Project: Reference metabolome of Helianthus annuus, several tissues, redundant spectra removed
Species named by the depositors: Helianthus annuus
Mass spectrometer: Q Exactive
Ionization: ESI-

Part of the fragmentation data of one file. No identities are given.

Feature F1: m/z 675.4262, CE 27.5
59.0138 100

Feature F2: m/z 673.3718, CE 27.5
437.1577 100
209.1183 67
152.9958 40
78.9590 33
673.3708 29
253.2173 25
438.1611 8
181.1236 7
191.1068 7
165.1284 6
345.1109 5
227.0332 4
419.1466 4
210.1210 3
69.0344 3
171.0066 3
255.2315 3
96.9695 2

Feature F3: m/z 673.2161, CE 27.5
273.0437 100
178.0634 53
193.0869 47
163.0400 45
79.9573 27
274.0480 7
135.0453 4
179.0666 3
194.0899 2

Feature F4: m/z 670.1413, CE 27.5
61.9883 100
59.0137 12
157.0870 3
209.1171 2
153.0190 2

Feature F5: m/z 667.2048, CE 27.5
273.0439 100
178.0636 48
163.0401 45
193.0869 42
96.9601 39
98.9559 37
79.9574 32
166.0632 7
100.9603 6
98.9644 6
95.9524 6
135.0450 6
143.0462 6
274.0474 6
191.0570 5
306.0764 5
80.9652 4
152.0116 4

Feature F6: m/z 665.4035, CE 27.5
255.2327 100
209.1183 71
665.4041 54
227.1291 28
78.9591 23
199.1340 19
429.1544 14
633.3784 12
152.9959 10
110.9852 9
256.2356 9
122.9759 7
125.0968 7
61.9883 6
201.1135 5
210.1215 5
423.2508 4
83.0502 4

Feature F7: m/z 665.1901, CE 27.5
116.9286 100
665.1901 31
99.9258 27
96.9600 17
115.9208 16
621.2000 13
98.9560 9
117.9289 5
61.9883 3
184.9187 3
415.1227 3
603.1877 2
622.2028 2
580.2014 2
585.1762 2
543.1683 2
579.1893 2

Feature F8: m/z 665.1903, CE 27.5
116.9286 100
665.1905 33
99.9258 26
115.9208 15
96.9601 13
621.2006 10
98.9560 7
117.9287 5
579.1871 3
415.1223 3
184.9181 2
622.2061 2

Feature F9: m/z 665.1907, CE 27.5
146.0374 100
665.1900 98
96.9601 94
179.0714 78
485.1123 76
164.0480 68
80.9652 33
79.9574 31
95.9523 29
161.0608 27
193.0505 17
288.0308 17
191.0561 15
273.0070 12
178.0268 11
150.0324 9
165.0564 8
135.0454 6

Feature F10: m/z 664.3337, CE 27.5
61.9883 100

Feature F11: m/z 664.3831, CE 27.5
590.3461 100
365.2696 93
78.9590 35
199.1338 19
59.0138 19
591.3497 13
279.1964 12
224.0693 11
366.2721 9
61.9883 7
168.0435 5
152.9960 5
347.2601 4
70.0781 2

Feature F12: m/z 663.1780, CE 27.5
263.0592 100
96.9601 48
95.9523 46
191.0559 11
264.0635 6
164.0144 4
79.9574 4
192.9967 4
59.0138 4
183.1030 4
219.0701 3
71.0138 3
385.0587 2
